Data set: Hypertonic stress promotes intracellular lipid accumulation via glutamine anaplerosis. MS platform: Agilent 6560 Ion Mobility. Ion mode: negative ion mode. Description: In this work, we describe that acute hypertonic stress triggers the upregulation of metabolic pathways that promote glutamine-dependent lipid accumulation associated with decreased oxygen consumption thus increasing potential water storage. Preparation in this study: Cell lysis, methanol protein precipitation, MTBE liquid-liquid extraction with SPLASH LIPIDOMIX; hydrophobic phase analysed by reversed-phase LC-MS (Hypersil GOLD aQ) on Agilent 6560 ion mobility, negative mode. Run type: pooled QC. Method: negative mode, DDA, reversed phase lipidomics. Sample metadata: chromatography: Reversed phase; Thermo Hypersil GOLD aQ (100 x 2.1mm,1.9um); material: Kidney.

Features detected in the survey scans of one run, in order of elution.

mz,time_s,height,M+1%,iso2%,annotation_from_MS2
417.2860,329,1.2e4,29,-,
464.3146,329,1.1e4,28,-,
524.3361,330,7.7e4,29,-,
592.3620,330,2.5e4,35,-,
526.3520,334,7.0e5,26,5,
466.3306,334,8.1e4,29,5,
1007.7037,334,2.3e4,57,16,
409.2726,337,1.9e4,-,-,
443.3013,339,1.6e4,31,-,
436.2839,341,2.1e5,24,-,
599.3206,341,1.2e5,33,8,
550.3513,341,1.8e4,35,-,
438.2994,345,1.9e5,22,4,
552.3678,346,2.6e5,29,7,
492.3457,346,2.7e4,32,6,
504.3094,348,3.6e4,31,-,
277.2173,348,2.0e4,-,-,
489.2776,350,4.7e4,30,8,
524.2999,350,2.6e4,-,-,
462.2992,352,6.8e4,28,-,
464.3148,356,1.1e5,27,-,
327.2334,357,1.6e5,26,4,
283.2432,357,3.6e4,22,8,
253.2173,367,3.3e4,19,-,
530.3252,369,4.4e4,33,8,
523.3485,369,1.4e4,38,-,
473.2821,370,1.4e4,30,14,
303.2332,374,3.4e5,22,3,
826.5965,374,1.7e4,54,16,
568.3624,376,5.8e5,30,6,
508.3408,376,5.5e4,29,7,
1091.7242,376,1.4e4,70,21,
1003.6724,380,1.2e4,63,22,
329.2486,384,6.8e4,25,4,
594.3775,386,7.1e4,35,7,
961.6254,386,2.3e4,50,19,
480.3099,387,6.9e5,23,4,
463.2881,396,1.3e4,30,-,
506.3260,397,4.9e4,29,-,
329.2485,408,2.0e4,26,-,
552.3663,408,1.4e4,31,-,
279.2328,410,4.3e4,25,-,
494.3615,416,1.7e4,33,-,
554.3831,417,1.8e5,31,7,
532.3406,419,2.5e4,34,-,
464.3146,422,5.5e4,28,-,
466.3304,427,9.3e4,27,5,
305.2488,435,1.4e5,24,3,
639.5742,435,1.5e4,51,-,
255.2331,440,7.1e4,22,-,
331.2643,440,4.7e4,25,5,
185.0277,449,1.4e4,-,-,
311.1688,451,2.1e4,19,19,
655.4221,452,1.5e4,61,22,
113.0605,452,1.1e4,-,-,
281.2490,453,3.2e5,19,2,
325.1844,453,2.6e4,20,-,
473.2823,453,2.5e4,33,17,
465.3049,457,1.5e5,34,9,
596.3932,462,1.6e4,40,-,
307.2643,472,4.4e4,23,4,
622.4089,475,1.5e4,47,14,
269.2487,485,8.4e4,20,3,
534.3567,487,4.9e4,34,-,
333.2799,502,1.6e4,24,-,
492.3458,505,1.9e4,33,-,
473.2822,530,1.5e4,38,13,
283.2646,531,1.2e5,19,3,
309.2798,538,4.2e4,23,4,
112.9853,544,3.5e4,-,-,
650.4400,556,1.4e4,42,-,
297.2803,575,2.7e5,20,2,
473.2822,575,2.2e4,33,14,
325.1846,575,1.8e4,21,-,
865.5022,575,1.8e4,59,25,
165.0193,575,1.1e4,-,-,
655.4218,576,3.8e4,45,12,
311.1690,576,1.8e4,18,-,
185.0280,576,1.1e4,-,-,
791.4868,577,1.2e4,-,-,
248.9727,579,4.0e4,-,-,
239.0597,586,1.1e4,22,-,
836.5652,589,1.2e4,47,21,
112.9854,600,4.0e4,-,-,
717.4725,612,1.4e4,44,-,
311.2956,618,1.1e4,-,-,
337.3111,624,1.4e4,30,-,
776.4992,628,3.1e4,51,21,
855.5026,632,1.4e4,59,-,
691.4551,636,1.7e4,46,-,
652.4555,637,1.7e4,39,13,
793.5021,640,1.9e4,56,-,
717.4715,642,1.4e5,44,-,
767.4868,643,2.4e4,49,-,
819.5181,648,1.0e5,51,-,
480.4423,652,1.5e4,35,-,
526.4480,653,1.0e5,34,7,
239.0595,653,1.6e4,23,-,
822.5291,654,4.5e4,54,16,
743.4870,655,9.1e4,46,-,
165.0193,666,1.5e4,-,-,
848.5457,668,6.6e4,53,-,
1238.7723,668,1.9e4,86,36,
473.2822,668,1.6e4,-,-,
1175.7767,669,1.2e5,83,36,
760.4950,669,5.2e4,49,-,
744.4908,669,1.9e4,-,-,
635.5616,669,1.2e4,48,-,
845.5340,669,6.2e4,53,-,
173.0455,669,1.3e4,-,-,
719.4881,670,2.0e5,42,11,
819.5170,670,3.6e4,53,-,
738.5079,670,2.8e4,56,-,
762.5066,670,2.2e4,41,-,
745.5036,671,2.6e6,42,10,
769.5032,671,2.4e5,47,-,
821.5344,671,2.2e5,52,16,
881.5189,671,1.1e5,53,19,
783.5227,671,3.0e4,-,-,PG 37:4; C43H77O10P [M-H]-
739.4677,671,2.3e4,48,23,
718.4794,671,1.5e4,-,-,
757.5047,671,1.4e4,-,-,
705.4715,671,1.2e4,43,-,
325.1846,671,1.1e4,-,-,
722.4981,672,9.0e4,41,11,
113.0607,672,1.3e4,-,-,
717.4704,672,1.1e4,-,-,
531.3508,672,5.8e4,30,-,
847.5472,672,2.5e4,-,-,
530.3535,672,1.5e4,-,-,
758.5255,672,1.2e4,61,-,
506.3506,672,1.1e4,-,-,
795.5190,673,2.7e5,49,-,
710.4767,673,2.5e4,51,-,
764.5225,673,2.0e4,60,-,
784.5335,673,1.6e4,-,-,
797.5322,673,1.3e5,-,-,
782.5330,673,2.3e4,-,-,
766.5362,673,1.2e4,57,-,
771.5186,674,7.9e5,45,12,
831.5034,674,1.3e5,51,-,
731.4872,674,7.4e4,45,15,
505.3511,674,2.6e4,-,-,
765.4848,674,2.1e4,42,30,
760.5436,674,1.8e4,41,-,
874.5609,674,1.6e4,65,29,
798.5324,675,1.3e5,47,12,
907.5346,675,9.9e4,56,20,
833.5210,675,2.2e4,39,-,
785.5367,675,1.9e4,56,29,
841.5210,675,1.2e4,-,-,
719.5336,675,9.3e4,47,14,
165.0193,678,4.3e4,9,-,
1354.7841,679,2.5e4,81,33,
745.5500,682,3.3e5,42,12,
748.5142,688,4.1e5,39,11,
736.4925,688,7.5e4,47,-,
778.5144,688,6.0e4,48,19,
540.4635,689,1.1e4,37,-,
857.5191,690,2.4e5,49,14,
824.5448,690,1.0e5,48,-,
807.5027,690,4.4e4,48,15,
742.5472,690,2.1e4,54,14,
718.4811,692,2.0e4,-,-,
774.5295,693,6.0e5,45,12,
549.5249,694,2.5e4,40,-,
883.5346,696,4.4e5,51,16,
833.5185,696,1.2e5,-,-,
808.5477,696,1.7e4,49,22,
834.5236,698,5.9e4,28,8,
744.4971,698,1.3e4,-,-,
797.5337,699,6.0e4,-,-,
686.4765,699,5.4e4,46,-,
365.3426,699,1.2e4,33,-,
719.4880,700,6.2e4,56,-,
760.4959,701,4.2e4,46,-,
1475.0324,704,1.5e4,82,42,
745.5031,705,9.4e5,43,-,
754.5023,705,1.9e4,44,19,
795.5178,705,1.3e4,54,-,
1492.0128,705,1.2e4,97,51,
813.4904,705,1.1e4,51,16,C41H75NaO12P-
786.5123,706,1.8e4,52,-,
847.5487,707,1.3e4,-,-,
780.5194,708,1.4e4,55,-,
845.5190,708,1.2e4,42,-,
737.5128,708,1.2e4,-,-,
782.5046,708,1.1e4,-,-,
823.5489,710,2.2e4,-,-,PG 40:5; C46H81O10P [M-H]-
733.4912,710,1.7e4,28,-,
313.0785,711,2.5e4,27,16,
239.0596,711,1.9e4,20,-,
165.0408,711,1.7e4,16,-,
733.5507,712,1.2e5,-,-,
732.4844,712,3.6e4,-,-,
735.5552,712,1.5e4,-,-,
694.4823,714,4.4e4,47,-,
579.5355,714,1.2e4,48,-,
771.5194,715,3.5e5,43,-,
758.5008,717,3.1e4,-,-,
747.5184,718,1.8e5,-,-,
871.5353,718,1.8e4,54,21,PI 37:4; C46H81O13P [M-H]-
828.5632,719,5.3e5,44,13,
850.5610,719,4.1e5,50,15,
708.5183,719,2.3e4,44,12,
784.5474,719,2.2e4,63,26,
1109.6947,721,2.2e4,71,24,
876.5764,722,1.8e5,51,18,
1063.6894,722,1.2e4,57,24,
762.5139,723,2.0e5,47,-,
736.4929,723,7.4e4,44,-,
843.5391,723,6.4e4,49,15,
554.4793,723,4.4e4,38,9,
773.5343,724,6.6e5,-,-,
809.5459,725,1.5e4,-,-,
847.5349,726,1.2e4,-,-,PI 35:2; C44H81O13P [M-H]-
800.5466,726,2.0e5,47,-,
869.5552,726,1.7e5,54,17,
834.5615,727,1.4e4,49,-,
788.5319,728,1.3e5,47,16,
580.4950,728,9.3e4,40,9,
808.5416,728,3.0e4,-,-,
1515.0856,728,4.0e4,89,47,
1496.0870,728,1.1e4,88,50,
740.5473,729,2.4e6,40,10,
1482.0992,729,9.5e4,83,41,
909.5495,729,4.3e4,60,-,
1481.0902,729,1.2e4,-,-,
720.4980,730,2.6e5,49,14,
739.5400,730,1.3e5,-,-,
1462.0495,730,1.8e4,80,45,
767.5000,730,1.7e4,45,17,
712.4924,732,3.2e4,47,-,PE 34:3; C39H72NO8P [M-H]-
661.5201,733,2.4e4,51,-,
746.5129,733,1.0e5,-,-,
734.5342,733,5.9e4,46,13,
759.5175,733,4.4e4,-,-,
793.5164,733,1.8e4,49,-,
473.4001,733,1.5e4,34,-,
1601.0866,733,1.2e4,82,-,
814.5595,734,1.3e4,-,-,PC 35:3; C43H80NO8P [M+HCOO]-
810.5652,735,8.0e4,57,16,
753.5411,735,7.1e4,44,13,
760.5469,735,6.1e4,46,-,
859.5348,735,6.0e5,49,15,
836.5805,736,3.7e4,56,-,
819.5371,737,1.6e4,49,-,
826.5610,738,8.2e5,50,-,
1608.1193,738,1.2e4,100,72,
750.5298,739,9.2e5,41,11,
852.5765,739,3.2e5,50,15,
1532.0909,739,2.6e4,87,-,
1456.0606,739,1.4e4,91,39,
723.5134,739,1.4e4,30,-,
1558.1054,739,4.5e4,94,-,
1591.0792,739,1.5e4,90,-,
1482.0803,740,5.1e4,88,39,
844.5334,740,1.9e4,-,-,
112.9853,740,1.3e4,-,-,
878.5910,740,3.8e4,52,21,PC 40:6; C48H84NO8P [M+HCOO]-
1584.1201,740,2.2e4,102,55,
776.5455,741,2.3e6,42,11,
663.5351,741,1.5e4,-,-,
1508.0912,741,8.9e4,91,41,
1529.1241,741,1.2e4,104,69,
1453.1044,742,2.0e4,84,50,
799.5500,742,2.0e5,-,-,
1470.0552,743,1.5e4,90,-,
1555.1394,743,1.1e4,98,50,
738.5084,744,2.1e5,47,-,
1479.1110,744,1.2e5,91,42,
825.5659,744,2.9e4,-,-,
687.5445,744,3.1e4,-,-,
1441.0727,744,1.5e4,87,44,
747.5663,745,1.9e6,45,11,
1450.1308,745,6.6e4,87,42,
809.5181,745,1.8e4,57,-,
815.5548,745,1.4e4,51,-,
1497.0654,745,1.3e4,-,-,
911.5650,746,7.1e4,53,18,
1505.1219,746,5.7e4,93,45,
834.5631,746,4.2e4,-,-,
1588.1155,746,4.7e4,88,46,
1485.2004,747,2.5e4,85,42,
1467.0878,747,1.3e4,89,41,
885.5506,747,2.5e6,50,14,
782.6383,748,4.1e5,45,12,
764.5242,748,2.2e5,47,-,
1618.0976,748,2.8e4,-,-,
1643.1093,748,2.7e4,104,54,
1623.1859,748,1.3e4,116,54,
860.5761,749,1.4e4,-,-,
835.5353,749,3.7e5,47,14,
1540.1958,749,1.7e4,98,50,
1617.0941,750,2.8e4,-,-,
1449.0781,750,2.0e4,-,-,
781.6314,750,1.7e4,-,-,
1514.1814,750,1.7e4,90,43,
1633.0678,750,1.2e4,113,69,
744.5630,751,6.7e4,42,-,
1494.0325,751,1.2e4,120,-,
746.5137,752,9.4e5,-,-,
1478.0584,752,4.7e4,108,-,
1504.0739,753,4.1e4,-,-,
716.5178,753,3.5e4,32,-,
1446.0540,754,1.6e4,100,52,
861.5507,754,5.7e5,48,14,
1496.0610,754,1.4e4,-,-,
772.5295,755,2.6e5,-,-,
1534.1056,755,7.2e4,89,45,
1505.0841,755,5.0e4,-,-,
1593.0960,755,2.1e4,105,-,
1619.1061,755,2.0e4,-,-,
747.5197,756,9.8e5,-,-,
568.4952,756,6.8e4,37,11,
1530.0893,756,1.4e4,-,-,
1560.1205,756,4.3e4,99,51,
802.5611,757,1.5e6,46,12,
1531.0954,757,2.0e4,-,-,
1620.1195,757,1.9e4,-,-,
1595.1281,757,1.8e4,47,21,
1568.1114,757,1.2e4,91,-,
688.4927,758,1.2e5,43,11,
784.5442,758,1.7e4,51,-,
814.5641,758,1.3e4,-,-,
677.5518,758,1.1e4,52,23,
836.5815,759,2.9e5,50,-,
1621.1347,759,1.1e4,55,-,
1586.1337,759,1.5e4,102,-,
1472.0677,759,1.3e4,102,-,
1532.1019,760,2.0e4,73,-,
714.5087,761,2.3e5,42,-,
863.5935,761,7.9e4,32,-,
696.4979,762,1.1e5,41,-,
840.5784,762,1.2e4,56,21,
773.5353,763,3.5e5,73,-,
810.5323,763,9.5e4,-,-,
165.0407,763,1.3e4,18,-,
873.5508,763,8.7e4,54,17,
760.5156,765,3.1e5,44,12,
828.5767,766,4.1e5,48,14,
810.5640,767,3.1e5,51,-,
786.5350,767,1.1e5,48,17,
845.5537,767,2.5e4,48,16,
911.5647,768,1.6e4,58,-,
1555.1643,769,2.5e4,91,48,
1563.1635,769,1.9e4,100,-,
1581.1744,769,1.8e4,92,49,
1529.1494,769,1.8e4,79,40,
1513.1252,769,1.5e4,114,76,
1589.1810,769,1.2e4,91,-,
751.5824,769,1.1e4,-,-,
750.5800,771,4.5e4,-,-,
737.5821,771,2.0e4,45,15,
797.6052,771,2.7e6,44,11,
1550.2089,771,1.2e5,88,43,
1549.2005,771,1.5e4,-,-,
796.5982,772,1.3e5,-,-,
734.5338,772,3.8e4,-,-,
1501.1334,772,6.0e4,90,47,
722.5137,773,1.8e6,44,-,
1475.1179,773,1.4e5,91,43,
752.5292,773,1.5e4,-,-,
1446.0317,773,4.3e4,91,44,
1472.0478,773,3.7e4,97,-,
735.5371,774,1.8e4,-,-,
748.5292,775,7.9e5,47,-,
709.5519,775,1.1e5,40,12,
1498.0645,775,1.5e4,82,-,
1640.1664,775,1.1e4,91,-,
775.5483,776,1.1e5,-,-,
1543.1471,776,1.5e4,-,-,
702.5087,776,1.7e4,54,17,
878.5917,777,7.4e4,55,-,
790.5558,777,1.6e5,49,-,
801.5657,777,1.2e5,-,-,
663.5723,777,1.7e4,49,-,
1614.1490,777,1.6e4,85,48,
1591.1994,777,1.5e4,88,46,
849.5604,777,1.2e4,55,21,
1542.1242,778,1.1e4,-,-,
1516.1109,778,1.7e4,94,-,
1504.1422,778,1.3e4,-,-,
861.5504,779,6.8e5,47,13,
816.5763,779,9.8e4,51,14,
871.5702,779,5.5e4,55,-,
1565.1835,779,1.6e4,93,49,
672.4978,779,2.0e5,41,-,
1544.1457,779,1.8e4,-,-,
812.5815,780,6.1e5,47,13,
1606.1721,780,1.2e4,104,63,
750.5442,781,4.0e5,44,14,
787.5413,781,4.6e4,-,-,
838.5972,781,5.2e5,53,15,
864.6118,781,9.3e4,56,18,
1518.1213,781,2.2e4,81,52,
1492.1051,781,1.4e4,105,66,
1545.1418,781,1.4e4,-,-,
1466.0919,781,1.2e4,-,-,
724.5288,782,3.9e5,41,11,
